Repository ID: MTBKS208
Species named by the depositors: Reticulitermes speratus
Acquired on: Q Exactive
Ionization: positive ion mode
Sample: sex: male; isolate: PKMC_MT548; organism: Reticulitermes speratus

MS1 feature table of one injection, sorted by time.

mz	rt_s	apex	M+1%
316.2846	853	4.3e4	-
502.3165	853	4.3e4	-
614.4841	855	7.2e4	37
446.2912	855	5.3e4	-
433.3790	855	3.8e4	-
618.4582	855	2.7e4	-
321.2394	855	2.6e4	-
323.9570	855	2.5e4	-
246.9460	855	2.1e4	-
545.8698	856	2.6e4	-
354.3276	856	2.4e4	-
452.3737	858	3.0e4	-
480.2343	860	3.3e4	-
436.3422	862	3.5e4	-
243.0057	862	2.3e4	-
555.3537	865	2.5e4	-
264.9760	865	2.2e4	-
304.2665	866	4.5e4	-
832.2412	866	2.8e4	-
401.7636	868	2.1e4	-
385.9908	870	2.1e4	-
513.8432	872	2.7e4	-
232.0060	874	2.1e4	-
226.1590	876	2.2e4	-
340.3211	878	8.6e4	-
285.9690	878	3.2e4	-
276.1210	878	2.8e4	-
303.8838	878	2.4e4	-
433.8417	878	2.2e4	-
370.8877	878	2.2e4	-
448.3267	880	5.9e4	-
330.0085	880	2.2e4	-
251.0370	881	2.3e4	-
279.0416	881	2.2e4	-
453.2826	881	2.1e4	-
480.2345	883	3.0e4	-
452.3737	883	2.8e4	-
297.2900	887	5.3e4	-
262.0693	887	2.4e4	-
356.0757	887	2.2e4	-
394.3529	889	7.2e4	-
245.2263	889	4.1e4	-
318.2192	889	3.6e4	-
338.9072	889	2.6e4	-
420.3321	890	2.4e4	-
492.3241	894	7.9e4	33
358.3678	894	5.8e4	-
266.9380	894	4.3e4	-
297.2423	894	2.2e4	-
235.1904	896	2.2e4	-
322.8684	896	2.1e4	-
512.3309	897	3.0e4	-
480.3086	899	8.6e4	27
374.3028	899	7.3e4	-
425.9144	899	3.5e4	-
433.2143	899	2.7e4	-
418.3164	899	2.5e4	-
615.4874	899	2.1e4	-
397.3790	901	5.0e4	-
390.2769	901	3.1e4	-
359.9470	901	2.3e4	-
317.9356	903	4.6e4	-
345.0181	903	4.0e4	-
377.0184	903	2.5e4	-
333.2999	903	2.2e4	-
277.9099	903	2.1e4	-
468.8059	905	2.2e4	-
409.3791	906	5.7e4	-
378.9780	906	2.2e4	-
395.3557	906	2.1e4	-
316.2845	906	2.1e4	-
571.4614	907	2.7e4	-
337.2140	907	2.2e4	-
321.2398	909	3.5e4	-
299.2581	909	3.4e4	-
495.2528	909	2.2e4	-
309.1642	911	2.2e4	-
474.1356	913	2.8e4	-
446.1203	913	2.3e4	-
422.3475	916	2.3e4	-
784.4902	917	2.6e4	-
452.8725	917	2.2e4	-
346.9844	919	2.4e4	-
522.3561	919	2.2e4	-
465.1448	920	2.2e4	-
328.9149	922	5.1e4	-
361.9935	922	2.3e4	-
832.2407	923	2.3e4	-
454.3529	925	2.7e4	-
356.3159	925	2.4e4	-
441.8884	927	2.3e4	-
335.2220	929	2.5e4	-
555.3539	929	2.2e4	-
373.9011	929	2.2e4	-
495.4272	930	4.7e4	-
409.3789	932	5.7e4	-
666.4343	932	4.0e4	-
784.4907	932	2.4e4	-
271.1440	933	2.1e4	-
313.1434	933	2.1e4	-
382.2928	935	5.0e4	-
304.2663	935	4.2e4	-
420.3193	935	2.1e4	-
344.3160	937	5.9e4	-
346.9748	937	2.4e4	-
917.5724	937	2.1e4	-
339.9038	941	7.9e4	-
331.9738	941	7.7e4	-
352.3208	941	6.4e4	26
317.9851	941	5.8e4	-
332.9593	941	5.4e4	-
236.9078	941	4.1e4	-
314.3416	941	3.0e4	-
357.8771	941	2.9e4	-
261.9174	941	2.7e4	-
224.0117	941	2.6e4	-
354.8795	941	2.6e4	-
350.8926	941	2.6e4	-
401.7637	941	2.5e4	-
794.3248	941	2.4e4	-
435.3947	945	2.5e4	-
369.3839	947	4.6e4	-
378.9780	947	2.3e4	-
425.9144	949	3.3e4	-
433.2144	949	2.7e4	-
306.8942	949	2.7e4	-
372.2565	952	8.0e4	33
394.3526	952	8.0e4	24
389.2834	952	6.5e4	-
251.0370	952	2.7e4	-
394.2387	952	2.2e4	-
226.0121	958	2.4e4	-
244.1906	958	2.1e4	-
477.3592	960	2.6e4	-
242.9254	960	2.4e4	-
274.0178	960	2.2e4	-
468.3685	961	3.1e4	-
583.3245	961	2.8e4	-
601.3347	963	3.5e4	-
452.8730	963	2.3e4	-
273.2212	965	3.5e4	-
653.4154	965	3.3e4	-
380.9483	965	2.4e4	-
628.4994	965	2.2e4	-
249.9436	965	2.2e4	-
304.2661	967	4.2e4	-
462.3426	967	2.8e4	-
235.1904	967	2.2e4	-
393.2403	969	3.5e4	-
377.2664	969	3.2e4	-
401.7636	969	2.7e4	-
386.2535	969	2.5e4	-
436.3422	969	2.4e4	-
372.8827	970	2.4e4	-
335.9712	970	2.2e4	-
428.3734	972	7.1e4	-
322.2723	974	3.3e4	-
289.2736	974	2.8e4	-
371.3155	974	2.4e4	-
584.4731	975	3.4e4	-
433.3321	975	2.6e4	-
304.1883	975	2.1e4	-
306.3001	977	2.9e4	-
300.0241	977	2.2e4	-
382.8389	977	2.1e4	-
368.3158	978	3.5e4	-
832.2409	978	2.7e4	-
513.8424	978	2.5e4	-
304.3041	978	2.3e4	-
828.5166	982	3.0e4	-
356.3525	984	2.2e4	-
804.6057	985	5.9e4	-
540.4473	985	4.1e4	-
476.3583	985	3.0e4	-
323.9570	985	2.9e4	-
310.9773	985	2.5e4	-
297.0823	985	2.5e4	-
412.2952	987	4.8e4	-
628.4997	987	2.6e4	-
555.3538	987	2.5e4	-
304.2664	988	5.2e4	-
336.3260	992	4.4e4	-
565.3625	992	2.5e4	-
697.3632	993	5.8e4	-
379.2487	993	5.4e4	-
760.5786	993	5.4e4	46
682.3638	993	4.9e4	-
659.2897	993	4.5e4	-
335.2220	993	2.3e4	-
676.2977	995	3.0e4	-
430.2438	995	2.6e4	-
784.4898	997	2.9e4	-
392.9938	997	2.3e4	-
443.2693	998	4.3e4	-
419.2950	998	2.8e4	-
327.9534	998	2.2e4	-
374.8651	998	2.2e4	-
386.3266	1000	8.9e4	29
338.3418	1000	3.4e4	-
428.2692	1000	3.3e4	-
